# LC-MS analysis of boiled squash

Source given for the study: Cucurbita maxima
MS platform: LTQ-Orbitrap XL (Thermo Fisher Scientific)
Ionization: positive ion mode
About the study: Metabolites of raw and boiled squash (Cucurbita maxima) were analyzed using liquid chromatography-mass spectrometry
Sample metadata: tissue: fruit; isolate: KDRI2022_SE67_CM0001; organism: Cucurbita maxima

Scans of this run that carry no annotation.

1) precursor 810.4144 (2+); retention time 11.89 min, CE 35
{"Mz": [666.060, 680.018, 681.041, 722.409, 723.129, 727.616, 736.546, 737.506, 788.001, 994.401, 1065.480, 1164.434, 1165.499, 1221.507, 1222.521],
 "h": [139, 551, 77, 75, 62, 48, 999, 124, 187, 52, 86, 206, 127, 83, 47]}

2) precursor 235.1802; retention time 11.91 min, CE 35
{"Mz": [86.013, 87.133],
 "h": [999, 55]}

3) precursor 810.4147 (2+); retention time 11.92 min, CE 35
{"Mz": [665.953, 679.937, 722.459, 727.687, 736.447, 787.986, 793.124, 801.638, 994.375, 1065.449, 1164.451, 1165.594, 1221.490],
 "h": [145, 543, 158, 48, 999, 169, 62, 88, 50, 82, 230, 70, 123]}

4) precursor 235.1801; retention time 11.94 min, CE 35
{"Mz": [86.033, 87.112],
 "h": [999, 58]}

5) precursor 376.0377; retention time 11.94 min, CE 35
{"Mz": [307.937, 308.989],
 "h": [999, 62]}

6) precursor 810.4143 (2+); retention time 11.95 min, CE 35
{"Mz": [666.024, 679.776, 680.381, 681.077, 722.528, 736.540, 737.446, 788.198, 793.029, 994.392, 1065.355, 1066.404, 1164.515, 1165.439, 1221.546, 1222.629],
 "h": [152, 295, 192, 71, 118, 999, 156, 173, 54, 45, 83, 41, 208, 103, 72, 58]}

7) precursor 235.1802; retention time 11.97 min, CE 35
{"Mz": [86.004, 87.138],
 "h": [999, 53]}

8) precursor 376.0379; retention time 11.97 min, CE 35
{"Mz": [307.981, 308.920],
 "h": [999, 70]}

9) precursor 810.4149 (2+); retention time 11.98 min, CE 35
{"Mz": [665.986, 679.958, 722.315, 727.593, 736.473, 787.955, 793.503, 801.695, 994.396, 1065.468, 1164.437, 1165.530, 1221.525],
 "h": [130, 540, 107, 57, 999, 197, 57, 80, 44, 102, 258, 82, 98]}

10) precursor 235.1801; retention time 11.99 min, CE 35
{"Mz": [86.025, 87.046],
 "h": [999, 52]}

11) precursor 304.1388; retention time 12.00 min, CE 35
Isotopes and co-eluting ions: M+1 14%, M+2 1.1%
{"Mz": [116.051, 140.077, 158.127, 176.126, 188.151, 206.143, 207.977, 218.055, 226.148, 236.119, 238.211, 250.130, 258.129, 259.188, 268.126, 272.097, 286.090, 287.152],
 "h": [67, 63, 58, 57, 115, 49, 80, 98, 49, 201, 84, 74, 999, 127, 96, 74, 426, 56]}

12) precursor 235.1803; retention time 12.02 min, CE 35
{"Mz": [86.058, 87.056],
 "h": [999, 54]}

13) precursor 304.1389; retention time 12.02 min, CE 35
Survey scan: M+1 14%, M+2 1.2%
{"Mz": [116.091, 140.159, 158.172, 176.035, 188.029, 190.115, 206.022, 208.104, 218.081, 236.103, 238.210, 250.125, 258.127, 259.225, 268.141, 272.132, 286.121, 287.140],
 "h": [56, 57, 66, 51, 120, 64, 48, 53, 90, 206, 95, 78, 999, 136, 88, 66, 396, 73]}

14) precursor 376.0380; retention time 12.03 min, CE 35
{"Mz": [307.932, 308.998],
 "h": [999, 57]}

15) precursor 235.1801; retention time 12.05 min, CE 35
{"Mz": [86.050, 87.154],
 "h": [999, 54]}

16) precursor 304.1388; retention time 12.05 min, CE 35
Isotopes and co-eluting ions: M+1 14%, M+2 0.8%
{"Mz": [116.024, 140.166, 158.177, 176.078, 188.104, 190.072, 206.117, 208.172, 218.092, 236.109, 238.152, 250.064, 258.145, 259.112, 268.204, 272.090, 286.133, 287.134],
 "h": [70, 60, 65, 55, 104, 57, 54, 58, 110, 192, 100, 71, 999, 135, 98, 62, 428, 52]}

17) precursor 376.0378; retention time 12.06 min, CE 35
{"Mz": [307.971],
 "h": [999]}

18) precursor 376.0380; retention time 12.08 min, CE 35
{"Mz": [307.962],
 "h": [999]}

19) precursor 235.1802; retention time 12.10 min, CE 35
{"Mz": [86.076, 87.097],
 "h": [999, 47]}

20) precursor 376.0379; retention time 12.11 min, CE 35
{"Mz": [307.990],
 "h": [999]}

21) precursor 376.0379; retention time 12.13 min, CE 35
{"Mz": [307.936],
 "h": [999]}

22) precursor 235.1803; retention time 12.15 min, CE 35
{"Mz": [86.035, 87.147],
 "h": [999, 52]}

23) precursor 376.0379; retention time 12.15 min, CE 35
{"Mz": [307.995],
 "h": [999]}

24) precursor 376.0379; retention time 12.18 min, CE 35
{"Mz": [307.982],
 "h": [999]}

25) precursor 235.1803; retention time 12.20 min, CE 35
{"Mz": [86.061, 87.063],
 "h": [999, 58]}

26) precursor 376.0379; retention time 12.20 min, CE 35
{"Mz": [307.973],
 "h": [999]}

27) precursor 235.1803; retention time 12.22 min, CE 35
{"Mz": [86.032, 87.159],
 "h": [999, 52]}

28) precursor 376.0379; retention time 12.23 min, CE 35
{"Mz": [307.909],
 "h": [999]}

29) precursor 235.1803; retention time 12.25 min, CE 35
{"Mz": [86.086, 87.039],
 "h": [999, 51]}

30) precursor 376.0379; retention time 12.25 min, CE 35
{"Mz": [307.956],
 "h": [999]}

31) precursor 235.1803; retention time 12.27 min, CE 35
{"Mz": [86.038, 87.058],
 "h": [999, 47]}

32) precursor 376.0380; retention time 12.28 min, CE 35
{"Mz": [307.961],
 "h": [999]}

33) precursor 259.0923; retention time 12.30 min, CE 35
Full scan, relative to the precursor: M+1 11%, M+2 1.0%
{"Mz": [171.114, 173.049, 198.999, 213.056, 215.131, 217.046, 218.038, 241.090, 242.146],
 "h": [60, 523, 69, 41, 64, 999, 89, 384, 47]}

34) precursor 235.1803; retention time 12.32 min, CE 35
{"Mz": [86.045, 87.077],
 "h": [999, 55]}

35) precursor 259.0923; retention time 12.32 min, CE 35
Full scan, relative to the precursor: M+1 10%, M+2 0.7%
{"Mz": [171.142, 173.064, 174.111, 198.997, 213.099, 215.122, 217.077, 218.108, 241.065, 242.084],
 "h": [57, 555, 45, 72, 42, 52, 999, 87, 403, 50]}

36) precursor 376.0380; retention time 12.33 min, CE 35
{"Mz": [307.949],
 "h": [999]}

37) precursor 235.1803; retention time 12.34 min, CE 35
{"Mz": [86.037, 87.061],
 "h": [999, 53]}

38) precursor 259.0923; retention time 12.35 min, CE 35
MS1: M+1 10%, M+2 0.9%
{"Mz": [171.149, 173.063, 199.008, 215.065, 217.100, 218.162, 241.012, 242.066],
 "h": [60, 527, 72, 52, 999, 74, 390, 41]}

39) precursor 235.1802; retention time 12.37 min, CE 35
{"Mz": [86.048, 87.153],
 "h": [999, 47]}

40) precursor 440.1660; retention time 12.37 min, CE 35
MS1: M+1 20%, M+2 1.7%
{"Mz": [217.106, 259.089],
 "h": [43, 999]}

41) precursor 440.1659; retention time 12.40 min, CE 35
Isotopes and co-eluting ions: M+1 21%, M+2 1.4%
{"Mz": [259.075],
 "h": [999]}

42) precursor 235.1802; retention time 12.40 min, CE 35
{"Mz": [86.036],
 "h": [999]}

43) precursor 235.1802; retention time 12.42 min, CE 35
{"Mz": [86.052, 87.150],
 "h": [999, 46]}

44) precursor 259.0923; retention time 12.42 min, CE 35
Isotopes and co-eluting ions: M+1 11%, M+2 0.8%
{"Mz": [171.103, 173.086, 199.047, 213.124, 215.140, 217.082, 218.116, 241.066],
 "h": [51, 509, 73, 45, 55, 999, 80, 375]}

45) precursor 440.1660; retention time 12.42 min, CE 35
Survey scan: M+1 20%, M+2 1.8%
{"Mz": [217.094, 259.078],
 "h": [41, 999]}

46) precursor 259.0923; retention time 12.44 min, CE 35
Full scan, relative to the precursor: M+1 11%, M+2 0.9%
{"Mz": [171.131, 173.035, 199.024, 213.090, 215.128, 217.099, 218.113, 241.008, 242.129],
 "h": [59, 498, 72, 51, 57, 999, 82, 393, 40]}

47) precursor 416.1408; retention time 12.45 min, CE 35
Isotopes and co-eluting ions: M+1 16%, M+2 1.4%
{"Mz": [152.086, 284.055],
 "h": [54, 999]}

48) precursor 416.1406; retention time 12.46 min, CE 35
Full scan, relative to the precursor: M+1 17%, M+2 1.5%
{"Mz": [152.044, 284.052, 285.064],
 "h": [49, 999, 75]}

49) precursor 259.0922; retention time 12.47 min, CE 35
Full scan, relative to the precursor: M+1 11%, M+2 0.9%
{"Mz": [171.092, 173.086, 199.047, 215.108, 217.091, 218.108, 241.030, 242.060],
 "h": [55, 497, 67, 54, 999, 76, 392, 46]}

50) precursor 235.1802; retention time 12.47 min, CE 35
{"Mz": [86.047],
 "h": [999]}

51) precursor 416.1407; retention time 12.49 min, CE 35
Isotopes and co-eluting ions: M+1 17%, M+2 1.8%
{"Mz": [152.074, 284.103, 285.185],
 "h": [46, 999, 71]}

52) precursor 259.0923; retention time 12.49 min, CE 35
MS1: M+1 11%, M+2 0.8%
{"Mz": [171.144, 173.065, 174.167, 199.078, 213.040, 215.140, 217.076, 218.109, 241.019],
 "h": [59, 504, 43, 68, 43, 57, 999, 83, 387]}

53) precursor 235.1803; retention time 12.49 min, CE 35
{"Mz": [86.033, 87.036],
 "h": [999, 56]}

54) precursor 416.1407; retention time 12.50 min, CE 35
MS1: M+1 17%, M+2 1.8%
{"Mz": [152.032, 284.143, 285.150],
 "h": [49, 497, 999]}

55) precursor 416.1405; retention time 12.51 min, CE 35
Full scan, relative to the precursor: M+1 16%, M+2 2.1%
{"Mz": [152.151, 284.089, 285.115],
 "h": [51, 999, 104]}

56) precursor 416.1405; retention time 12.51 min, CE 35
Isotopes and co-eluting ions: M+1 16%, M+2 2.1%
{"Mz": [284.058, 285.066],
 "h": [999, 122]}

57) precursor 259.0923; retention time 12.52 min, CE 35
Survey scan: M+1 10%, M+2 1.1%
{"Mz": [171.192, 173.056, 174.183, 198.987, 213.086, 215.081, 217.076, 218.084, 241.000, 242.081],
 "h": [61, 535, 42, 75, 45, 57, 999, 79, 388, 45]}

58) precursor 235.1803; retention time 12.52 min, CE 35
{"Mz": [86.061],
 "h": [999]}

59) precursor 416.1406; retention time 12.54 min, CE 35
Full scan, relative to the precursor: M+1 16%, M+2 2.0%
{"Mz": [152.077, 284.097, 285.181],
 "h": [50, 999, 88]}

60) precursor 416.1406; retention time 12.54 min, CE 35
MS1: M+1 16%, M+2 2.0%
{"Mz": [152.118, 284.060, 285.080],
 "h": [44, 999, 125]}

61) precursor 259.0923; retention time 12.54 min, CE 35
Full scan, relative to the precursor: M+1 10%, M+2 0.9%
{"Mz": [171.117, 173.079, 199.038, 215.002, 217.121, 218.201, 241.068, 242.020],
 "h": [61, 540, 69, 59, 999, 68, 358, 41]}

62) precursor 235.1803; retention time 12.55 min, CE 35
{"Mz": [86.090],
 "h": [999]}

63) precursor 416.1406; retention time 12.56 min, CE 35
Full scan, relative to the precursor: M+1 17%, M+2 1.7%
{"Mz": [152.101, 284.065, 285.111],
 "h": [43, 999, 86]}

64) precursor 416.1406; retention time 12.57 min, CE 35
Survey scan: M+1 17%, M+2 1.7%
{"Mz": [152.057, 284.067, 285.080],
 "h": [44, 999, 131]}

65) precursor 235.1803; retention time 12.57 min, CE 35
{"Mz": [86.048],
 "h": [999]}

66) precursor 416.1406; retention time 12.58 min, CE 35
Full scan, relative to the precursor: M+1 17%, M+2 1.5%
{"Mz": [152.034, 284.079, 285.186],
 "h": [53, 999, 77]}

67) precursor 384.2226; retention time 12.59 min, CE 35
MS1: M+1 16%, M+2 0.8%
{"Mz": [132.031],
 "h": [999]}

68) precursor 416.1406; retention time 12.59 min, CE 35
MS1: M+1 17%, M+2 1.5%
{"Mz": [152.091, 284.107, 285.103],
 "h": [52, 427, 999]}

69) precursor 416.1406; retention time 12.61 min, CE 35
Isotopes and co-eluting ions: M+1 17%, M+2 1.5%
{"Mz": [152.028, 284.088, 285.109],
 "h": [47, 999, 80]}

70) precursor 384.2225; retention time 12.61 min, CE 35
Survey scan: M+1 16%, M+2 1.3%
{"Mz": [132.039],
 "h": [999]}

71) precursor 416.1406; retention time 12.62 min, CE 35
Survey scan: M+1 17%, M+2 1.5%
{"Mz": [152.051, 284.125, 285.108],
 "h": [49, 461, 999]}

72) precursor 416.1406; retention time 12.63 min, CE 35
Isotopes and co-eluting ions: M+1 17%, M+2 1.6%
{"Mz": [152.143, 284.033, 285.118],
 "h": [54, 999, 103]}

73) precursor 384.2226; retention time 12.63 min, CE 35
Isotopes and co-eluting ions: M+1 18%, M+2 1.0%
{"Mz": [132.097],
 "h": [999]}

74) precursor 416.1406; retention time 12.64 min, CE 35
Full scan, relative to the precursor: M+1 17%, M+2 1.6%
{"Mz": [152.052, 284.168, 285.146],
 "h": [49, 529, 999]}
